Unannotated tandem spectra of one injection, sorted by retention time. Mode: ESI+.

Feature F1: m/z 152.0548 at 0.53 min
79.053 41, 90.064 49, 110.036 87, 115.038 35, 121.062 54, 129.021 40, 130.979 28, 133.088 55, 134.057 43, 135.009 47, 135.032 49, 135.078 41, 137.037 35, 146.025 36, 152.058 999

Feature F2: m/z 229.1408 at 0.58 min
78.089 41, 84.085 54, 90.066 48, 103.020 45, 114.092 46, 141.038 49, 142.004 61, 142.087 999, 143.089 167, 163.026 45, 170.080 45, 177.900 43, 181.953 41, 192.140 43, 194.085 68, 209.054 75, 210.150 142, 211.151 53, 212.078 56

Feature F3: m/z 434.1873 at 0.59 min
117.003 81, 123.049 71, 137.045 171, 159.027 140, 169.101 121, 183.115 85, 196.074 76, 201.070 78, 207.019 85, 212.940 74, 228.939 74, 242.956 81, 256.115 83, 257.196 142, 274.148 76, 275.075 88, 303.063 74, 323.168 157, 345.004 81, 356.141 95, 392.161 95, 434.191 999

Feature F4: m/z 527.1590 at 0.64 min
85.033 92, 137.044 82, 147.984 86, 159.027 999, 160.022 133, 208.978 127, 228.023 73, 239.984 79, 273.108 95, 275.075 679, 276.070 133, 279.010 92, 293.123 89, 310.009 101, 310.175 165, 326.051 86, 345.986 89, 388.179 79, 434.058 98, 437.041 89, 439.020 76, 479.086 79

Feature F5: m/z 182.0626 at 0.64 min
84.082 115, 84.959 235, 97.030 127, 97.969 278, 113.961 203, 118.943 123, 120.914 119, 128.100 147, 130.084 103, 131.974 171, 137.049 123, 140.050 171, 141.957 139, 142.963 99, 144.962 107, 150.055 143, 157.977 143, 159.969 999, 165.052 107, 167.043 223, 175.988 103, 177.983 159

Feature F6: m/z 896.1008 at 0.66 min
159.028 999, 159.146 63, 232.047 115, 268.112 103, 272.114 112, 275.078 477, 276.078 205, 352.013 69, 438.005 97, 475.049 133, 482.087 66, 547.010 97, 567.872 103, 569.102 91, 610.135 69, 622.031 72, 623.077 85, 648.205 85, 666.572 75, 677.529 69, 688.419 124, 753.057 94

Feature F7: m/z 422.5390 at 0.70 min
116.072 365, 117.058 270, 125.992 206, 167.024 729, 171.098 214, 173.126 254, 204.972 262, 206.967 222, 219.059 206, 229.084 270, 230.068 254, 252.927 214, 263.128 230, 263.149 206, 267.950 309, 293.005 206, 295.037 206, 322.398 278, 333.977 214, 350.054 278, 377.019 999, 380.116 238

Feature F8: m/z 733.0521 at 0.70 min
86.973 174, 131.007 141, 226.028 163, 253.096 125, 265.974 168, 284.082 217, 377.019 293, 387.969 141, 397.029 125, 401.030 136, 413.948 163, 423.043 190, 461.058 206, 476.503 136, 486.770 130, 540.011 223, 556.174 168, 582.972 157, 602.014 168, 622.026 635, 623.067 310, 644.010 999

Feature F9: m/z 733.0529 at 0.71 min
115.037 151, 149.014 547, 193.903 167, 269.932 167, 300.039 156, 332.934 167, 377.016 536, 421.045 190, 427.181 145, 475.358 212, 499.978 167, 500.490 206, 506.658 145, 518.525 195, 539.971 340, 546.040 162, 602.020 218, 602.985 173, 620.973 167, 622.045 999, 644.030 273, 646.364 156

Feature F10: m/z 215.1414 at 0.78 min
86.099 96, 98.061 94, 116.070 999, 117.074 50, 121.060 61, 133.071 58, 142.124 124, 158.082 69, 171.137 58, 173.933 50, 192.009 99, 199.989 77, 203.035 83

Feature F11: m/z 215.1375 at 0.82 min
102.056 45, 116.070 999, 133.036 59, 137.091 73, 147.024 75, 149.020 108, 153.075 75, 156.064 80, 157.090 55, 161.960 45, 169.065 96, 185.110 63, 197.063 45, 215.138 612

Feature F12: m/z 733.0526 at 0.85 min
115.041 145, 130.997 132, 149.010 235, 182.970 153, 267.198 182, 297.000 132, 327.003 157, 376.033 116, 376.709 149, 376.975 136, 377.014 256, 386.026 231, 469.056 165, 475.361 116, 476.014 289, 539.999 206, 565.585 161, 591.133 149, 602.016 157, 622.030 999, 623.035 157, 644.006 780

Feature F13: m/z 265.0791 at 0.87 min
116.075 119, 120.080 88, 137.080 112, 139.034 99, 141.072 99, 150.034 85, 180.995 95, 186.062 71, 205.998 109, 206.093 75, 212.913 75, 221.145 82, 237.081 71, 243.000 58, 248.075 75, 256.026 105, 256.941 102, 265.077 999

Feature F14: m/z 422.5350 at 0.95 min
130.997 164, 143.058 180, 149.013 158, 150.016 207, 182.968 180, 202.102 153, 207.073 131, 212.912 131, 215.023 153, 227.932 153, 243.931 218, 245.005 142, 248.911 147, 257.036 142, 262.095 180, 270.914 164, 297.086 153, 307.209 158, 320.032 300, 377.018 999, 380.258 191, 392.226 153

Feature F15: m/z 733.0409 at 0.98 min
113.000 116, 116.038 101, 131.003 449, 208.968 101, 226.064 116, 229.920 145, 376.713 138, 376.894 94, 377.019 322, 386.022 163, 390.922 116, 501.183 101, 540.008 98, 602.038 141, 609.636 112, 622.035 999, 623.031 159, 624.024 109, 640.995 185, 644.012 261, 650.004 123, 681.973 123

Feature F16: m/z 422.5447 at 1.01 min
127.089 345, 149.012 380, 167.020 678, 194.975 428, 230.932 297, 233.094 464, 243.940 357, 245.938 583, 265.058 488, 304.001 595, 305.028 297, 311.948 285, 328.996 369, 330.103 392, 353.050 357, 375.128 297, 376.987 345, 377.020 999, 378.427 535, 392.260 357, 397.974 321, 420.264 309

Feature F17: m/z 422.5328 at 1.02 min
110.073 248, 131.001 566, 134.059 230, 135.089 265, 140.067 451, 179.078 248, 192.085 203, 193.014 239, 193.060 239, 219.900 300, 225.972 203, 235.048 230, 248.930 203, 266.127 212, 266.935 221, 274.937 239, 318.005 362, 333.954 292, 363.156 248, 377.014 999, 386.021 416, 406.120 203

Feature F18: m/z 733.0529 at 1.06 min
131.003 337, 149.010 143, 167.023 172, 247.934 150, 348.998 110, 368.100 143, 377.015 509, 380.801 102, 382.061 117, 384.984 113, 395.959 106, 400.110 110, 454.938 139, 468.924 102, 474.326 110, 511.052 106, 540.008 267, 547.005 135, 602.023 190, 622.025 999, 638.321 117, 644.001 223

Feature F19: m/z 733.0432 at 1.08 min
115.034 283, 131.002 175, 149.009 332, 202.106 86, 212.919 86, 223.055 97, 228.912 89, 241.986 117, 283.120 86, 323.122 115, 340.219 92, 376.708 132, 376.747 92, 377.022 143, 377.075 92, 477.982 100, 508.987 97, 621.935 97, 622.033 999, 644.015 512, 645.011 146, 663.129 89

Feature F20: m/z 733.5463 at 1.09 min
131.000 183, 223.043 68, 311.944 76, 376.736 84, 377.019 310, 386.025 127, 397.037 79, 434.904 65, 460.045 68, 517.063 84, 540.002 191, 542.998 76, 562.011 79, 587.617 70, 600.498 82, 602.033 197, 603.093 87, 622.028 999, 640.978 158, 644.005 220, 645.005 68, 650.011 98

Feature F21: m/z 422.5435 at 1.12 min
112.991 550, 131.002 999, 167.029 734, 195.031 510, 227.916 550, 236.956 693, 246.921 550, 272.945 673, 286.943 530, 309.028 530, 318.000 530, 331.009 530, 331.224 612, 332.725 856, 349.076 550, 352.821 591, 353.964 673, 376.983 550, 378.009 591, 383.121 550, 393.969 734, 408.807 652

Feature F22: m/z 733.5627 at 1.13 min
115.036 138, 131.002 187, 149.011 155, 167.018 109, 231.980 92, 322.196 89, 367.916 83, 374.004 83, 376.756 89, 377.014 115, 387.030 92, 400.160 98, 476.826 153, 562.013 101, 602.014 155, 622.029 999, 640.990 147, 641.505 98, 642.005 86, 644.012 547, 646.461 95, 698.013 144

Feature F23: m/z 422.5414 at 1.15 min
98.971 212, 131.001 820, 132.959 232, 140.071 238, 167.022 337, 170.033 218, 229.929 172, 247.932 199, 260.197 205, 272.937 218, 273.107 172, 276.125 199, 281.956 192, 287.979 179, 376.083 159, 376.457 172, 377.015 999, 378.022 218, 384.167 172, 385.469 192, 393.980 205, 397.034 218

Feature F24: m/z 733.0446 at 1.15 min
115.037 125, 131.007 110, 149.014 419, 167.025 92, 185.034 86, 318.940 113, 377.021 287, 391.969 89, 397.022 86, 407.096 95, 423.475 104, 435.457 113, 477.986 86, 478.014 92, 500.971 98, 514.824 86, 540.011 140, 582.023 101, 622.027 999, 623.032 250, 644.010 183, 650.008 92

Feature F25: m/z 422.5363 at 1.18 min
99.045 210, 131.002 705, 135.042 210, 149.012 999, 230.042 311, 246.920 386, 247.941 311, 260.100 201, 262.961 185, 285.090 201, 290.117 201, 293.002 260, 330.107 201, 331.990 269, 354.833 260, 364.942 218, 376.286 201, 377.016 688, 379.017 311, 386.138 327, 397.984 285, 407.146 210

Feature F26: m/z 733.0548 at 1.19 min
115.040 125, 131.002 129, 167.012 118, 232.055 171, 317.994 156, 377.017 501, 377.748 137, 397.027 129, 422.999 152, 423.040 201, 460.135 106, 475.992 190, 495.997 148, 539.995 129, 602.024 235, 622.024 999, 622.137 133, 623.025 213, 640.999 201, 644.015 289, 645.014 110, 707.999 106

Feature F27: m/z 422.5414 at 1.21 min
75.052 149, 149.009 293, 167.019 488, 199.070 207, 223.070 178, 235.047 184, 251.119 155, 255.234 184, 259.013 172, 274.932 161, 299.094 149, 328.998 184, 332.027 161, 336.039 184, 346.957 166, 376.463 190, 376.764 212, 376.979 172, 377.023 999, 377.128 190, 395.038 276, 412.166 184

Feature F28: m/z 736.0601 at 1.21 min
131.001 73, 149.006 220, 167.022 122, 227.934 82, 278.911 76, 288.933 76, 331.950 73, 338.712 86, 377.019 440, 378.013 73, 386.015 147, 393.967 73, 416.099 98, 459.460 73, 475.981 122, 540.015 95, 583.115 86, 602.031 367, 622.029 999, 644.008 498, 645.013 153, 698.007 73

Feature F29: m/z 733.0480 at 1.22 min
115.037 122, 131.007 270, 149.011 399, 167.021 129, 179.088 103, 316.985 125, 331.955 201, 347.130 133, 376.762 129, 399.002 114, 408.091 125, 460.054 129, 515.014 156, 548.534 110, 562.021 129, 600.259 129, 602.024 239, 622.027 999, 623.033 319, 624.042 118, 644.012 160, 662.481 140

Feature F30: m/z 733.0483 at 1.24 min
130.998 143, 153.009 103, 167.021 193, 247.927 103, 290.947 114, 311.946 114, 329.964 111, 377.022 720, 382.782 111, 386.022 189, 397.973 118, 515.373 93, 546.470 96, 571.503 107, 575.278 121, 602.033 107, 622.028 999, 623.032 239, 630.262 111, 641.004 193, 641.498 125, 644.011 560

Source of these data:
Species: Homo sapiens
MS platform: maXis
Preparation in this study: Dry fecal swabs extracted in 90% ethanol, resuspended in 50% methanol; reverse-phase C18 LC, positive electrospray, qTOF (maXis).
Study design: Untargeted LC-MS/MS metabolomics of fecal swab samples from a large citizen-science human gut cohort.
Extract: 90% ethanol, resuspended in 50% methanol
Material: feces
Clinical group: healthy
Title: AmericanGut3K dataset
